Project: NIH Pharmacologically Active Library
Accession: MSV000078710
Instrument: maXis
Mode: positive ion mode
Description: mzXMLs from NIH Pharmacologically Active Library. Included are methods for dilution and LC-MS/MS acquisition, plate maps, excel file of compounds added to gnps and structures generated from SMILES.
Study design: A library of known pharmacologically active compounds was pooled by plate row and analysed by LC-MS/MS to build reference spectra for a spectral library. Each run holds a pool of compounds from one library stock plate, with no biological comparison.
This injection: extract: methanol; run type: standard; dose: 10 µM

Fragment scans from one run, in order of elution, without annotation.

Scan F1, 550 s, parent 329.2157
strong (>30%): 110.928 116.929 134.940 136.936 146.936 162.934 164.929 180.944 203.012 204.962 208.979 216.980
medium (5-30%): 70.098 128.912 138.938 142.981 144.929 146.092 150.977 154.967 158.980 180.978 188.927 196.221 197.005 209.034 212.968 217.864 217.983 230.994 239.083 240.265 241.180 259.025 272.067 289.085

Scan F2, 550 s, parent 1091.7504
strong (>30%): 240.961 409.147 577.334 578.337 579.333
medium (5-30%): 105.046 112.115 143.019 153.166 153.840 216.896 226.949 242.950 308.894 313.180 352.005 358.122 387.386 410.128 410.157 411.143 412.138 450.542 452.839 488.653 503.896 537.204 537.382 538.387 552.296 562.517 565.494 570.404 577.707 577.743 580.335

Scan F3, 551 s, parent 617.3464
strong (>30%): 240.959 242.955 577.336
medium (5-30%): 93.054 162.936 163.903 164.929 165.021 168.938 172.966 174.948 186.948 190.943 200.978 219.004 220.989 222.951 222.960 222.994 230.997 234.964 241.959 247.002 269.134 313.179 329.108 330.109 331.118 332.097 332.125 403.161 404.137 409.145 411.139 578.333 579.330

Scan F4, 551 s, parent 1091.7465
strong (>30%): 577.332 578.335 579.332
medium (5-30%): 85.868 143.022 163.147 207.205 224.947 226.955 240.959 242.957 258.979 263.201 288.094 289.291 313.173 317.226 329.223 362.921 373.300 409.142 411.134 412.138 480.770 537.395 538.395 538.464 539.397 546.740 559.843 575.506 577.744 580.333 581.324 605.347 691.205

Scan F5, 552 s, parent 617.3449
strong (>30%): 162.938 240.960 242.955 313.183 409.142 577.335 579.325
medium (5-30%): 122.920 140.020 160.923 162.913 168.938 178.933 180.942 185.046 192.973 213.972 217.979 218.994 219.172 220.978 222.949 224.983 234.953 241.134 241.953 253.046 261.053 287.064 329.107 331.112 410.148 411.147 500.257 578.336 580.336

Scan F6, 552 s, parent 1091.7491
strong (>30%): 409.145 411.148 577.332 578.336 579.336
medium (5-30%): 89.004 167.838 226.949 240.958 241.958 242.956 243.957 271.034 298.087 306.893 310.839 336.376 339.923 410.146 412.149 413.149 494.858 537.135 537.392 537.433 538.388 539.407 553.935 563.735 570.737 577.193 577.424 578.446 580.329 580.425 658.331

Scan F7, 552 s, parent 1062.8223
strong (>30%): 313.181 537.395 553.388
medium (5-30%): 105.001 123.015 263.199 531.004 531.411 538.403 541.401 554.391
weak (<5%): 139.154 169.202 177.037 202.173 233.010 291.190 292.196 314.188 345.198 345.238 348.694 395.209 403.142 409.134 530.764 532.397 532.412 537.596 544.377 545.372 545.749 550.862 551.422 553.822 554.469

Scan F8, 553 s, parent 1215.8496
strong (>30%): 313.178 314.184 537.396 553.383 554.391 577.327 645.366 700.235 701.445
medium (5-30%): 154.930 203.764 263.193 355.074 356.069 369.231 405.851 457.012 466.193 495.266 514.698 519.795 538.423 539.428 554.383 554.675 555.372 555.472 579.342 593.036 646.372 686.316 701.395 702.435 703.447 703.536 828.509

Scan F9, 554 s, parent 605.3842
strong (>30%): 180.948 234.961 537.392
medium (5-30%): 94.064 189.162 192.931 217.984 236.958 272.928 273.053 289.210 307.008 312.789 314.862 322.830 365.268 367.817 384.121 398.221 421.154 468.271 484.885 485.306 486.283 495.239 496.249 505.474 516.338 538.380 538.409 539.381 551.346 562.252 565.442 566.417 603.405

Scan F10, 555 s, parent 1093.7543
strong (>30%): 226.952 240.955 409.143 577.334 579.326
medium (5-30%): 132.988 157.103 158.969 166.168 193.989 238.803 240.235 241.967 242.954 243.965 312.821 331.184 410.155 411.143 427.775 438.779 440.247 537.399 538.391 553.366 553.433 577.221 577.394 578.340 578.743 580.324 583.497 618.374 701.399 799.712 816.590

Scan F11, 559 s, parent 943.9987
strong (>30%): 151.834 187.856 214.916 217.937 232.922 234.970 276.981 329.147 372.969 375.241 427.162 448.837 453.928 471.269 474.792 592.828 593.283 594.219 770.801 859.657 869.653 881.154 881.543 906.274 943.992
medium (5-30%): 134.889 344.872 370.199 405.146 453.199 541.391 589.803 614.361 616.346 712.639 822.618

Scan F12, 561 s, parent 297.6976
strong (>30%): 117.955 123.118 130.935 140.917 141.855 144.964 158.928 165.945 170.917 184.894 194.943 211.128 214.918 225.146 233.910 235.001
medium (5-30%): 110.980 112.917 120.081 126.948 129.978 144.097 147.984 162.967 170.096 192.912 196.073 198.974 203.912 232.889 237.141 240.179 241.158 243.166 250.942 280.800

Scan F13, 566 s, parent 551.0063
strong (>30%): 94.951 111.127 115.960 119.957 126.966 133.970 145.998 246.919 247.924 248.923 264.890 268.012 302.201 323.236 338.412 342.905 343.152 346.904 355.828 398.777 398.908 407.834 421.239 434.948 443.288 446.281 480.408 485.788 494.716 506.844 526.948 531.150 541.961 543.965 545.944 546.972

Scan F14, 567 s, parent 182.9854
strong (>30%): 71.014 97.966 98.963 100.920 101.951 108.964 122.982 129.967 131.973 141.960 168.922
medium (5-30%): 99.943 102.123 112.953 113.963 115.969 118.941 119.959 120.083 125.083 126.966 128.939 128.957 130.958 132.970 149.942 150.938 168.891 169.199

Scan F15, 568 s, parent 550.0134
strong (>30%): 115.960 131.976 133.969 166.940 184.953 201.868 320.920 399.764 451.417 498.389 516.474 525.972
medium (5-30%): 95.011 120.959 134.974 200.958 212.922 231.954 243.050 247.924 250.914 319.929 339.941 400.289 405.859 408.361 409.057 412.935 413.797 423.816 447.792 453.953 460.252 473.930 482.723 526.172

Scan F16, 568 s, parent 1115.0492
strong (>30%): 174.010 194.036 196.032
medium (5-30%): 89.056 110.957 117.066 122.052 165.039 174.945 176.022 190.009 192.023 196.165 206.023 214.913 419.912 464.042 591.704 626.109 635.050 791.678 842.575 843.985 895.622 908.504 922.018 936.992 943.974 980.741 1019.886 1032.044 1032.894 1039.634
weak (<5%): 194.197 208.042

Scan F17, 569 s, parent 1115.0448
strong (>30%): 194.035 196.032
medium (5-30%): 80.065 84.037 95.971 124.128 144.848 150.984 154.166 167.928 174.010 192.039 193.116 194.086 195.021 195.052 197.034 205.024 207.027 441.300 443.205 454.870 580.228 580.727 704.866 777.219 788.422 789.977 810.544 822.995 842.927 922.028 923.104 937.467 965.430 1058.845

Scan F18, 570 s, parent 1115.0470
strong (>30%): 194.034 196.033
medium (5-30%): 55.026 133.105 144.983 162.046 176.034 177.013 178.031 184.783 187.870 191.072 192.018 195.040 226.954 226.994 230.954 286.171 421.231 439.796 453.191 454.717 682.556 735.302 795.704 800.973 841.431 863.969 882.525 902.993 923.013 940.321 943.986 995.857 1006.386 1016.825

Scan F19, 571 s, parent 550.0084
strong (>30%): 115.957
medium (5-30%): 88.104 98.976 111.982 117.953 119.950 133.970 149.942 164.962 166.938 168.938 184.954 191.965 234.958 238.959 247.927 257.948 292.938 332.968 334.877 336.223 336.741 362.864 362.925 365.995 368.746 400.763 407.742 423.972 435.229 456.914 465.265 470.163 471.260 499.900 505.232

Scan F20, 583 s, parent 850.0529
strong (>30%): 236.958 561.775 676.026 807.919 807.999
medium (5-30%): 245.938 254.968 265.995 292.063 305.928 309.181 342.953 359.943 388.989 451.967 471.943 482.998 485.753 517.393 543.334 543.968 551.997 563.933 568.086 612.803 635.966 645.869 661.696 663.391 695.308 701.683 714.841 720.188 723.932 775.416 808.992

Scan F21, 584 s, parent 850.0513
strong (>30%): 133.089 807.999 808.989
medium (5-30%): 131.083 213.896 221.943 256.981 319.936 328.966 339.941 359.957 411.920 419.880 431.922 436.522 436.958 451.958 471.943 475.864 519.277 523.959 563.998 635.988 650.698 655.948 655.994 675.960 693.834 697.004 715.671 716.017 716.704 808.092 809.065 813.084 821.482

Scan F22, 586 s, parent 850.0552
strong (>30%): 276.180 371.955 482.281 807.995
medium (5-30%): 175.979 177.124 226.949 241.171 243.939 247.927 279.933 320.827 320.916 341.175 431.960 443.184 480.992 543.960 563.768 566.934 583.978 642.031 665.104 666.137 670.015 675.982 690.682 695.991 709.487 709.672 717.344 741.863 745.690 805.435 809.002 809.977

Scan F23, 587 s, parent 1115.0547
strong (>30%): 194.034 196.034
medium (5-30%): 103.000 130.967 136.840 150.987 175.093 176.024 192.014 192.034 193.127 193.989 194.105 195.038 195.099 195.928 197.030 378.045 379.839 480.469 541.748 570.023 598.384 700.550 729.436 764.701 788.512 840.531 848.333 916.808 922.016 935.865 985.452 1021.908 1109.911 1111.755

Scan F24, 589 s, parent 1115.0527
strong (>30%): 194.034 196.034
medium (5-30%): 118.980 132.031 148.974 174.012 176.020 178.013 178.228 188.104 195.038 197.033 202.015 204.011 204.045 267.156 351.972 352.151 354.283 406.469 532.808 537.781 617.869 635.000 678.367 724.966 767.054 819.191 877.566 889.563 922.008 922.893 944.030 968.841 973.040 974.965

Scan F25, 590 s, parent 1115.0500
strong (>30%): 194.032
medium (5-30%): 63.918 109.957 113.072 124.086 139.982 159.990 161.975 173.113 176.020 192.018 195.047 196.035 197.039 204.025 206.032 385.242 478.948 599.213 601.915 612.090 709.954 774.801 788.613 817.500 836.819 897.661 902.880 909.843 912.589 922.014 941.891 944.036 948.229 961.433 986.008

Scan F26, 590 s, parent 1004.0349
strong (>30%): 385.008 480.993 733.587 922.010 943.995 944.985
medium (5-30%): 434.491 444.782 491.896 522.771 722.813 725.807 750.710 764.228 776.838 786.390 796.845 859.097 874.037 892.599 894.878 909.939 923.419 943.852 943.942 944.103 946.404 947.353
weak (<5%): 624.593

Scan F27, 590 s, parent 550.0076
strong (>30%): 115.959 433.939
medium (5-30%): 95.018 104.936 107.965 113.967 117.953 166.944 168.938 204.962 228.902 234.026 244.931 277.896 299.918 301.907 305.184 316.337 320.924 339.941 342.916 429.816 441.501 443.494 445.004 445.265 452.026 453.806 473.947 501.170 507.871 543.956

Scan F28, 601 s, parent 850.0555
strong (>30%): 469.952 523.965 675.990 685.593 808.003 809.024
medium (5-30%): 236.966 249.902 254.977 263.960 319.936 361.020 367.001 388.974 431.956 464.094 521.035 543.984 552.021 580.967 650.903 655.970 661.840 663.993 676.938 683.989 694.009 734.883 736.513 762.306 778.453 809.130 809.249 810.033 815.080 816.023

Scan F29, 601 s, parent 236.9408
strong (>30%): 131.002 132.902 132.955 134.943 165.903 167.920 178.921 181.955 183.915 198.951
